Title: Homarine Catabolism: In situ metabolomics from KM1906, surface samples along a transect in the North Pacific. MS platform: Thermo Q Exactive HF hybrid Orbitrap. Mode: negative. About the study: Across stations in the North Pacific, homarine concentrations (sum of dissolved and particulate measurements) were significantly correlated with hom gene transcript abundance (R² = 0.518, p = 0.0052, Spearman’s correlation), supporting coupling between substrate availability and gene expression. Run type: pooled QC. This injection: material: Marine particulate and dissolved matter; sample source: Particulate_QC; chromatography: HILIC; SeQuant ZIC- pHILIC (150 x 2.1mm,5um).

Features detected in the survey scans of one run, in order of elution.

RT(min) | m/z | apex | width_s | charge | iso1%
9.93 | 290.906 | 2.9e4 | 11 | - | -
9.94 | 187.097 | 3.5e5 | 17 | 1 | 13
9.94 | 196.074 | 6.6e4 | 20 | - | -
9.94 | 246.110 | 3.9e4 | 27 | - | -
9.94 | 275.481 | 3.6e4 | 12 | - | -
9.96 | 214.082 | 1.1e5 | 16 | - | -
9.96 | 163.043 | 4.0e4 | 21 | - | -
9.96 | 272.173 | 3.1e4 | 14 | - | -
9.96 | 186.882 | 3.0e4 | 5 | - | -
9.97 | 280.060 | 3.6e4 | 17 | - | -
9.97 | 168.033 | 3.5e4 | 16 | - | -
9.99 | 150.055 | 1.1e5 | 14 | - | -
9.99 | 167.020 | 5.2e4 | 12 | - | -
9.99 | 77.968 | 4.3e4 | 23 | - | -
10.00 | 130.040 | 8.3e4 | 6 | - | -
10.00 | 180.044 | 6.8e4 | 13 | - | -
10.00 | 93.044 | 4.4e4 | 19 | - | -
10.00 | 182.082 | 4.3e4 | 12 | - | -
10.00 | 216.056 | 4.1e4 | 12 | - | -
10.00 | 514.994 | 4.1e4 | 8 | - | -
10.00 | 205.083 | 3.3e4 | 20 | - | -
10.00 | 115.920 | 2.9e4 | 26 | - | -
10.02 | 269.115 | 6.1e4 | 15 | - | -
10.02 | 300.984 | 4.1e4 | 14 | - | -
10.02 | 426.989 | 3.0e4 | 15 | - | -
10.05 | 157.036 | 4.7e4 | 14 | - | -
10.06 | 127.050 | 2.4e5 | 16 | - | -
10.06 | 180.079 | 4.1e4 | 15 | - | -
10.06 | 444.657 | 3.3e4 | 12 | - | -
10.06 | 675.002 | 2.9e4 | 14 | - | -
10.08 | 517.324 | 4.3e4 | 8 | - | -
10.09 | 65.013 | 9.7e4 | 7 | - | -
10.09 | 133.051 | 7.6e4 | 19 | - | -
10.09 | 122.035 | 7.4e4 | 14 | - | -
10.09 | 65.997 | 7.4e4 | 18 | - | -
10.09 | 120.056 | 7.3e4 | 18 | - | -
10.09 | 163.062 | 6.5e4 | 24 | - | -
10.09 | 175.062 | 6.2e4 | 17 | - | -
10.09 | 377.086 | 5.4e4 | 22 | - | -
10.09 | 676.333 | 5.0e4 | 11 | - | -
10.09 | 82.029 | 5.0e4 | 48 | - | -
10.09 | 542.495 | 4.9e4 | 7 | - | -
10.09 | 93.008 | 4.9e4 | 13 | - | -
10.09 | 124.051 | 4.7e4 | 26 | - | -
10.09 | 98.024 | 4.2e4 | 34 | - | -
10.09 | 123.055 | 3.7e4 | 9 | - | -
10.11 | 277.478 | 3.3e4 | 12 | - | -
10.12 | 189.077 | 3.0e4 | 14 | - | -
10.14 | 306.088 | 6.4e4 | 15 | - | -
10.14 | 123.901 | 6.2e4 | 25 | - | -
10.14 | 93.020 | 5.9e4 | 15 | - | -
10.14 | 732.000 | 4.1e4 | 5 | - | -
10.14 | 661.329 | 3.8e4 | 16 | - | -
10.14 | 658.001 | 3.7e4 | 16 | - | -
10.14 | 204.825 | 3.3e4 | 7 | - | -
10.14 | 731.333 | 3.3e4 | 6 | - | -
10.14 | 186.882 | 2.8e4 | 6 | - | -
10.15 | 270.112 | 2.2e5 | 11 | - | -
10.15 | 588.661 | 3.3e4 | 8 | - | -
10.15 | 211.913 | 2.8e4 | 5 | - | -
10.17 | 76.969 | 4.0e5 | 20 | - | -
10.17 | 143.045 | 1.5e5 | 16 | - | -
10.17 | 131.035 | 9.3e4 | 6 | - | -
10.17 | 272.109 | 6.9e4 | 13 | - | -
10.17 | 136.051 | 6.4e4 | 17 | - | -
10.17 | 244.167 | 5.0e4 | 17 | - | -
10.17 | 90.009 | 4.4e4 | 5 | - | -
10.17 | 168.042 | 3.1e4 | 11 | - | -
10.17 | 177.040 | 2.9e4 | 17 | - | -
10.18 | 107.035 | 1.8e5 | 10 | - | -
10.18 | 132.056 | 1.5e5 | 5 | - | -
10.18 | 92.024 | 1.2e5 | 7 | - | -
10.18 | 81.045 | 7.6e4 | 16 | - | -
10.18 | 107.043 | 7.6e4 | 17 | - | -
10.18 | 227.022 | 5.0e4 | 16 | - | -
10.18 | 359.979 | 3.4e4 | 13 | - | -
10.18 | 61.017 | 3.3e4 | 31 | - | -
10.20 | 308.085 | 5.3e4 | 12 | - | -
10.20 | 167.047 | 5.1e4 | 13 | - | -
10.20 | 551.328 | 3.8e4 | 14 | - | -
10.20 | 661.995 | 3.2e4 | 8 | - | -
10.20 | 519.987 | 3.0e4 | 10 | - | -
10.21 | 366.031 | 4.1e4 | 11 | - | -
10.21 | 338.896 | 3.3e4 | 10 | - | -
10.21 | 86.024 | 3.3e4 | 8 | - | -
10.21 | 114.019 | 3.0e4 | 5 | - | -
10.23 | 74.939 | 3.5e5 | 35 | - | -
10.24 | 128.998 | 6.9e4 | 7 | - | -
10.24 | 678.998 | 3.7e4 | 11 | - | -
10.24 | 554.656 | 3.1e4 | 15 | - | -
10.26 | 517.325 | 4.0e4 | 6 | - | -
10.28 | 126.903 | 3.0e5 | 80 | - | -
10.28 | 200.931 | 3.1e4 | 17 | - | -
10.28 | 433.492 | 2.9e4 | 11 | - | -
10.31 | 253.093 | 1.0e5 | 12 | - | -
10.31 | 78.918 | 1.0e5 | 14 | - | -
10.31 | 194.804 | 3.0e4 | 10 | - | -
10.32 | 692.005 | 4.8e4 | 9 | - | -
10.32 | 800.007 | 4.6e4 | 5 | - | -
10.32 | 766.669 | 4.0e4 | 15 | - | -
